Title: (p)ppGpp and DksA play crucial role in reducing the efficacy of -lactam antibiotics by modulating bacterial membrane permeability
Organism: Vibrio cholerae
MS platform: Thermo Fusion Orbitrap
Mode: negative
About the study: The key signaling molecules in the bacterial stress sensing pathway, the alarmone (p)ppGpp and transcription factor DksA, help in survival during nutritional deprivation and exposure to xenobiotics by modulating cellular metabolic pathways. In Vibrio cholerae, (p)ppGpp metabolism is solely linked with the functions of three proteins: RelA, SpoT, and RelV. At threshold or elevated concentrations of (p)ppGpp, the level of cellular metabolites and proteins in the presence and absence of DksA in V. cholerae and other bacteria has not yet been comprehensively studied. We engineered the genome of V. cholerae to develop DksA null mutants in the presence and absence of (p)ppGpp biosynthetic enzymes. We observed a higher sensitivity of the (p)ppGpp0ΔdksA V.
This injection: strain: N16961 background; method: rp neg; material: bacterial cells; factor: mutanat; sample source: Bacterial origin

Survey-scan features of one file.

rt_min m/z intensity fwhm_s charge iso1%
5.39 149.0030 4.1e3 16 - -
5.39 276.9240 3.7e3 21 - -
5.39 436.8773 3.2e3 14 - -
5.42 271.0702 3.1e4 5 - -
5.42 90.9957 1.0e4 14 - -
5.42 88.9879 4.6e3 147 - -
5.42 207.9761 4.1e3 51 - -
5.42 160.8438 3.2e3 21 - -
5.42 334.9974 3.1e3 18 - -
5.42 554.8910 3.0e3 16 - -
5.45 227.1038 2.7e4 9 - -
5.45 114.9897 8.5e3 43 - -
5.45 201.8893 5.7e3 39 - -
5.45 456.8788 4.5e3 52 - -
5.45 118.9924 4.4e3 74 - -
5.45 142.9750 3.5e3 23 - -
5.45 168.9489 2.8e3 12 - -
5.48 91.0142 1.8e4 50 - -
5.48 263.9556 4.0e3 21 - -
5.48 191.0136 3.8e3 57 - -
5.48 510.8816 3.7e3 11 - -
5.48 126.0307 2.9e3 16 - -
5.51 161.0818 2.4e4 7 - -
5.51 168.8362 1.6e4 301 - -
5.51 90.9931 1.6e4 12 - -
5.51 384.0423 6.0e3 14 - -
5.51 148.9389 4.9e3 14 - -
5.51 367.0520 4.6e3 20 - -
5.51 143.1076 4.3e3 25 - -
5.51 269.8380 4.0e3 39 - -
5.51 372.9020 3.6e3 48 - -
5.51 543.8250 3.3e3 12 - -
5.51 193.0353 3.3e3 18 - -
5.51 267.0100 3.2e3 14 - -
5.54 728.1528 3.2e4 5 - -
5.54 748.1953 2.5e4 5 - -
5.54 271.1666 1.2e4 5 - -
5.54 172.8678 6.5e3 326 - -
5.54 91.2348 5.6e3 37 - -
5.54 219.0875 4.5e3 12 - -
5.54 408.8873 4.0e3 25 - -
5.54 270.9710 3.8e3 85 - -
5.54 365.8837 3.6e3 27 - -
5.54 233.8612 3.4e3 27 - -
5.54 365.8494 2.7e3 11 - -
5.57 130.9440 3.2e4 25 - -
5.57 128.9594 2.8e4 204 - -
5.57 136.8628 6.1e3 9 - -
5.57 177.0405 3.7e3 37 - -
5.57 115.0147 3.3e3 27 - -
5.57 357.8732 3.2e3 20 - -
5.57 240.9029 2.6e3 23 - -
5.60 558.0547 2.2e4 7 - -
5.60 460.8559 6.5e3 184 - -
5.60 91.2346 5.5e3 30 - -
5.60 216.8804 4.4e3 28 - -
5.60 159.9862 3.9e3 55 - -
5.60 91.0544 3.4e3 60 - -
5.60 201.1132 3.1e3 34 - -
5.63 128.0174 3.3e4 11 - -
5.63 349.9123 4.3e3 23 - -
5.63 193.9519 4.3e3 66 - -
5.63 498.9161 3.6e3 21 - -
5.63 578.8692 3.1e3 23 - -
5.63 111.0086 3.1e3 20 - -
5.66 146.9876 3.4e3 30 - -
5.66 243.9470 3.1e3 13 - -
5.66 199.8994 3.0e3 18 - -
5.66 262.9119 2.5e3 11 - -
5.69 136.8628 6.8e3 12 - -
5.69 174.8289 6.2e3 46 - -
5.69 365.8888 5.2e3 52 - -
5.69 352.9122 3.6e3 9 - -
5.69 185.8657 2.6e3 27 - -
5.72 148.9187 8.0e3 76 - -
5.72 114.9896 7.6e3 14 - -
5.72 244.9855 4.4e3 37 - -
5.72 302.9912 4.3e3 11 - -
5.72 306.9243 4.1e3 90 - -
5.72 572.8523 3.1e3 14 - -
5.75 158.0822 1.6e4 48 - -
5.75 171.1026 6.5e3 144 - -
5.75 151.0399 5.9e3 11 - -
5.75 144.9432 4.4e3 34 - -
5.75 142.9924 3.8e3 53 - -
5.75 90.9527 3.7e3 44 - -
5.75 220.1470 3.1e3 27 - -
5.78 511.8530 5.4e3 135 - -
5.78 124.0402 4.7e3 67 - -
5.78 114.0195 4.6e3 89 - -
5.78 219.8626 3.4e3 16 - -
5.78 155.0348 2.7e3 9 - -
5.81 394.5296 2.7e4 9 - -
5.81 197.0431 1.8e4 7 - -
5.81 228.9635 4.5e3 92 - -
5.81 187.8736 4.0e3 48 - -
5.81 254.9266 3.5e3 20 - -
5.81 161.8498 3.3e3 18 - -
5.81 172.0978 3.1e3 11 - -
5.81 112.0038 2.6e3 29 - -
5.84 808.0774 2.6e4 9 - -
5.87 330.8994 3.1e3 12 - -
5.90 174.8285 4.5e3 18 - -
5.90 113.9260 3.3e3 25 - -
5.93 507.8760 5.5e3 145 - -
5.93 90.7737 5.3e3 12 - -
5.93 367.9186 4.2e3 27 - -
5.93 393.8939 4.2e3 46 - -
5.93 376.9037 4.1e3 27 - -
5.93 364.8782 3.9e3 16 - -
5.93 508.8770 3.5e3 18 - -
5.93 169.0869 3.5e3 12 - -
5.93 218.9635 3.4e3 43 - -
5.93 186.9295 3.1e3 18 - -
5.96 137.0243 3.2e4 9 - -
5.96 273.0342 8.0e3 7 - -
5.96 316.8748 6.2e3 78 - -
5.96 598.8542 5.3e3 55 - -
5.96 139.0399 4.1e3 44 - -
5.96 115.0147 3.9e3 9 - -
5.96 553.8744 3.5e3 18 - -
5.96 476.8745 3.4e3 20 - -
5.96 126.0307 3.1e3 16 - -
5.98 130.9440 3.5e4 20 - -
5.98 182.0458 2.2e4 7 - -
5.98 399.0998 2.1e4 5 - -
5.98 90.9926 1.5e4 16 - -
5.98 136.8629 6.8e3 16 - -
5.98 435.9062 3.2e3 16 - -
6.01 298.8875 4.7e3 18 - -
6.01 299.0161 4.0e3 14 - -
6.01 146.9877 3.5e3 21 - -
6.04 139.0763 2.8e4 18 - -
6.04 280.9385 6.2e3 128 - -
6.04 275.9188 4.1e3 19 - -
6.04 548.8738 3.7e3 60 - -
6.04 250.1451 3.0e3 27 - -
6.04 385.8738 2.9e3 18 - -
6.07 806.1327 2.4e4 5 1 36
6.07 259.1301 2.1e4 9 - -
6.07 112.9990 1.6e4 179 - -
6.07 297.9008 4.0e3 28 - -
6.07 307.8562 3.9e3 14 - -
6.07 76.9878 2.9e3 14 - -
6.10 214.8800 1.0e4 87 - -
6.10 169.8337 4.9e3 46 - -
6.10 417.8998 4.6e3 23 - -
6.10 367.0034 4.5e3 25 - -
6.10 281.8540 3.9e3 23 - -
6.10 145.9415 3.9e3 37 - -
6.10 269.2124 3.8e3 11 - -
6.10 269.8451 3.1e3 11 - -
6.10 164.9474 3.0e3 9 - -
6.13 92.0076 9.9e3 324 - -
6.13 578.8694 4.0e3 16 - -
6.13 320.9038 3.4e3 34 - -
6.13 232.9446 3.2e3 16 - -
6.16 197.0431 3.0e4 7 - -
6.16 214.0333 1.4e4 9 - -
6.16 174.8288 4.1e3 11 - -
6.16 199.0976 3.9e3 12 - -
6.16 191.9308 3.2e3 18 - -
6.16 185.8656 2.9e3 9 - -
6.16 213.9151 2.9e3 14 - -
6.19 438.8741 5.4e3 25 - -
6.19 223.8396 4.1e3 37 - -
6.19 126.9791 4.1e3 32 - -
6.19 127.0763 3.1e3 11 - -
6.22 334.9974 5.2e3 41 - -
6.22 149.0242 4.9e3 87 - -
6.22 155.0712 3.5e3 35 - -
6.22 299.9312 3.2e3 11 - -
6.25 90.9928 1.6e4 14 - -
6.25 201.0769 8.3e3 16 - -
6.25 68.9955 4.8e3 69 - -
6.25 181.9765 4.0e3 35 - -
6.25 91.0544 3.2e3 41 - -
6.28 91.0116 1.1e4 23 - -
6.28 234.9119 4.9e3 48 - -
6.28 271.8350 3.9e3 25 - -
6.28 159.9819 3.8e3 11 - -
6.28 381.8682 3.5e3 18 - -
6.28 457.8795 3.4e3 14 - -
6.28 269.8452 3.4e3 21 - -
6.31 172.0978 7.1e3 9 - -
6.31 511.7924 4.2e3 82 - -
6.31 525.8669 3.5e3 16 - -
6.34 169.0506 3.8e3 41 - -
6.34 213.0769 3.1e3 16 - -
6.34 302.9911 2.8e3 28 - -
6.34 139.0148 2.8e3 28 - -
6.37 91.2347 8.2e3 11 - -
6.37 184.9504 4.7e3 41 - -
6.37 536.8845 4.4e3 39 - -
6.37 435.9062 4.4e3 18 - -
6.37 553.8746 4.0e3 12 - -
6.37 403.8788 4.0e3 18 - -
6.37 524.8661 3.4e3 11 - -
6.37 275.9188 3.1e3 18 - -
6.37 656.8856 2.9e3 25 - -
6.40 90.9931 1.3e4 16 - -
6.40 127.8701 5.4e3 25 - -
6.40 272.9806 4.6e3 21 - -
6.40 364.8781 3.7e3 14 - -
6.43 230.9559 2.1e4 214 - -
6.43 208.9366 1.6e4 55 - -
6.43 141.8679 3.6e3 25 - -
6.43 544.8619 2.8e3 21 - -
6.46 320.8865 5.4e3 89 - -
6.46 433.8369 4.4e3 85 - -
6.46 524.6269 4.0e3 14 - -
6.46 617.2262 3.3e3 21 - -
6.46 269.8381 3.0e3 12 - -
6.46 543.8251 2.7e3 30 - -
6.49 832.0772 3.1e4 9 1 26
6.49 415.5349 3.1e4 9 - -
6.49 850.0880 2.5e4 9 1 23
6.49 103.0035 7.4e3 23 - -
6.49 650.8684 5.9e3 48 - -
6.49 174.8287 5.3e3 21 - -
6.49 162.9398 4.8e3 110 - -
6.49 163.9287 4.1e3 53 - -
6.49 177.0403 3.9e3 14 - -
6.49 126.8808 3.4e3 21 - -
6.49 233.8612 3.4e3 16 - -
6.49 181.9766 3.3e3 34 - -
6.49 365.8494 3.3e3 18 - -
6.49 393.8499 2.8e3 18 - -
6.52 152.9784 1.8e4 202 - -
6.52 90.9954 9.8e3 41 - -
6.52 485.8872 5.1e3 51 - -
6.52 622.1199 4.2e3 19 - -
6.52 666.8422 3.3e3 27 - -
6.55 136.8629 6.4e3 19 - -
6.55 90.7736 6.1e3 23 - -
6.55 192.9589 6.0e3 41 - -
6.55 584.1747 4.5e3 19 - -
6.55 73.0293 3.4e3 16 - -
6.55 464.8788 3.2e3 19 - -
6.58 235.9088 3.3e3 18 - -
6.60 90.9927 1.5e4 35 - -
6.60 140.9860 1.5e4 305 - -
6.60 153.0192 8.0e3 7 - -
6.63 160.8419 2.8e4 35 - -
6.63 396.9212 2.8e3 11 - -
6.66 163.0400 2.8e4 14 - -
6.66 737.0979 5.5e3 14 - -
6.66 315.8777 4.2e3 48 - -
6.69 136.8629 6.4e3 28 - -
6.69 595.8595 3.9e3 60 - -
6.69 144.9432 3.4e3 27 - -
6.72 141.0556 2.5e4 23 - -
6.72 219.9516 6.8e3 124 - -
6.72 127.8701 5.0e3 28 - -
6.72 198.9364 4.3e3 35 - -
6.72 169.0506 3.2e3 11 - -
6.75 243.1716 3.5e4 7 - -
6.75 424.9116 4.6e3 25 - -
6.75 667.8588 4.5e3 67 - -
6.75 115.0147 4.2e3 21 - -
6.75 324.8810 4.1e3 19 - -
6.75 447.9188 3.9e3 27 - -
6.75 617.2251 3.6e3 64 - -
6.75 218.9344 3.1e3 16 - -
6.75 172.9413 2.9e3 21 - -
6.78 128.9594 2.9e4 167 - -
6.78 208.9365 1.3e4 11 - -
6.78 91.0147 7.4e3 23 - -
6.78 118.9924 4.1e3 66 - -
6.78 269.2125 3.7e3 11 - -
6.78 365.8495 3.6e3 19 - -
6.78 606.0752 3.4e3 23 - -
6.78 361.8723 3.0e3 18 - -
6.81 390.2037 2.3e4 5 - -
6.81 303.8963 5.3e3 18 - -
6.81 616.8610 5.3e3 19 - -
6.81 222.9500 4.6e3 23 - -
6.81 100.0038 4.1e3 43 - -
6.81 205.9359 4.0e3 35 - -
6.81 191.8551 3.6e3 28 - -
6.81 142.9924 3.4e3 19 - -
6.81 102.9333 2.8e3 16 - -
6.84 121.9439 2.6e4 158 - -
6.84 211.9181 9.0e3 253 - -
6.84 349.9123 5.4e3 108 - -
6.84 159.9862 4.5e3 30 - -
6.84 387.8767 3.8e3 43 - -
6.87 596.6669 4.1e3 30 - -
6.87 299.9312 3.6e3 21 - -
6.87 146.9438 3.6e3 97 - -
6.87 213.0769 3.6e3 9 - -
6.87 461.8815 3.4e3 30 - -
6.90 157.0505 1.1e4 315 - -
6.90 193.0354 4.8e3 101 - -
6.90 435.9063 4.0e3 16 - -
6.93 334.8804 4.8e3 14 - -
6.96 169.0869 5.4e3 39 - -
6.96 135.0450 4.4e3 14 - -
6.96 126.8808 4.3e3 21 - -
6.96 325.9014 3.1e3 16 - -
6.96 193.0094 3.1e3 16 - -
6.99 256.8934 5.1e3 18 - -
6.99 174.8288 4.5e3 28 - -
6.99 456.8618 4.0e3 21 - -
6.99 131.9843 2.8e3 21 - -
7.02 154.9741 2.5e4 200 - -
7.02 149.0242 5.0e3 50 - -
7.02 154.9327 4.9e3 71 - -
7.02 201.8892 4.3e3 30 - -
7.02 330.8994 4.3e3 50 - -
7.02 622.8785 3.7e3 28 - -
7.02 235.9087 3.4e3 11 - -
7.05 123.0086 7.7e3 445 - -
7.05 90.7730 7.2e3 32 - -
7.05 249.9972 5.1e3 11 - -
7.05 151.0399 4.5e3 21 - -
7.05 455.8640 4.0e3 16 - -
7.05 444.8914 4.0e3 28 - -
7.05 384.9943 3.1e3 19 - -
7.05 515.9066 3.1e3 18 - -
7.05 88.9879 2.9e3 28 - -
7.08 154.0144 1.9e4 27 - -
7.08 264.9346 7.1e3 181 - -
7.08 155.0712 6.9e3 60 - -
7.08 91.2348 6.5e3 34 - -
7.08 112.9706 3.0e3 41 - -
7.11 225.9267 9.2e3 213 - -
7.11 234.9119 5.1e3 73 - -
7.11 124.0402 4.8e3 11 - -
7.11 299.0162 3.8e3 23 - -
7.11 135.0311 3.7e3 71 - -
7.11 185.9111 3.1e3 27 - -
7.11 218.9635 2.7e3 9 - -
7.14 329.8493 3.2e3 16 - -
7.14 206.9217 2.8e3 30 - -
7.17 212.9793 1.3e4 55 - -
7.17 728.2287 5.8e3 39 - -
7.17 115.0147 3.7e3 11 - -
7.17 379.9222 3.5e3 18 - -
7.17 303.8962 3.2e3 16 - -
7.20 207.0121 2.8e4 11 - -
7.20 90.9932 1.5e4 11 - -
7.20 176.9603 4.4e3 156 - -
7.20 173.1182 4.3e3 74 - -
7.20 127.0011 4.3e3 103 - -
7.20 524.8494 3.7e3 58 - -
7.22 168.9893 2.7e4 89 - -
7.22 357.8899 4.1e3 28 - -
7.25 411.8814 1.0e4 172 - -
7.25 174.8286 5.3e3 25 - -
7.25 136.8630 5.3e3 35 - -
7.25 215.0926 4.6e3 30 - -
7.25 352.8539 4.5e3 34 - -
7.25 222.9500 3.7e3 18 - -
7.25 237.9305 3.3e3 30 - -
7.25 152.9967 3.3e3 12 - -
7.28 199.0588 1.2e4 9 - -
7.28 440.8893 8.6e3 90 - -
7.28 147.9700 4.7e3 151 - -
7.28 388.8914 4.2e3 23 - -
7.28 252.9943 4.0e3 9 - -
7.28 458.8686 3.0e3 12 - -
7.31 167.0349 7.9e3 12 - -
7.31 267.0100 4.9e3 122 - -
7.31 114.0194 4.5e3 76 - -
7.31 435.9063 4.2e3 37 - -
7.31 125.0242 3.8e3 32 - -
7.31 193.9519 3.8e3 11 - -
7.34 187.0612 8.9e3 9 - -
7.34 127.8700 3.5e3 14 - -
7.34 177.0404 3.3e3 44 - -
7.34 339.8777 3.0e3 16 - -
7.37 272.9122 5.2e3 21 - -
7.37 401.8526 4.3e3 80 - -
7.37 461.8816 3.9e3 12 - -
7.37 256.8933 2.9e3 7 - -
7.40 208.9366 1.5e4 133 - -
7.40 91.2349 8.2e3 12 - -
7.40 90.7729 7.3e3 43 - -
7.40 598.8541 4.6e3 57 - -
7.40 299.9311 3.5e3 32 - -
7.40 181.9765 3.3e3 21 - -
7.43 372.9018 7.1e3 64 - -
7.43 154.9924 4.5e3 12 - -
7.46 370.8867 6.9e3 128 - -
7.46 292.9868 4.6e3 37 - -
7.49 231.9436 1.5e4 222 - -
7.49 200.9978 5.5e3 58 - -
7.49 644.8514 4.1e3 48 - -
7.52 417.8998 6.5e3 106 - -
7.52 90.7736 3.7e3 16 - -
7.55 369.0187 9.0e3 7 - -
7.55 387.1147 7.1e3 89 - -
7.55 289.9343 4.9e3 60 - -
7.55 329.8492 4.5e3 27 - -
7.55 273.9959 4.1e3 19 - -
7.55 218.9823 4.1e3 19 - -
7.55 281.0056 3.9e3 25 - -
7.58 359.1251 3.6e4 5 - -
7.58 424.9116 5.7e3 44 - -
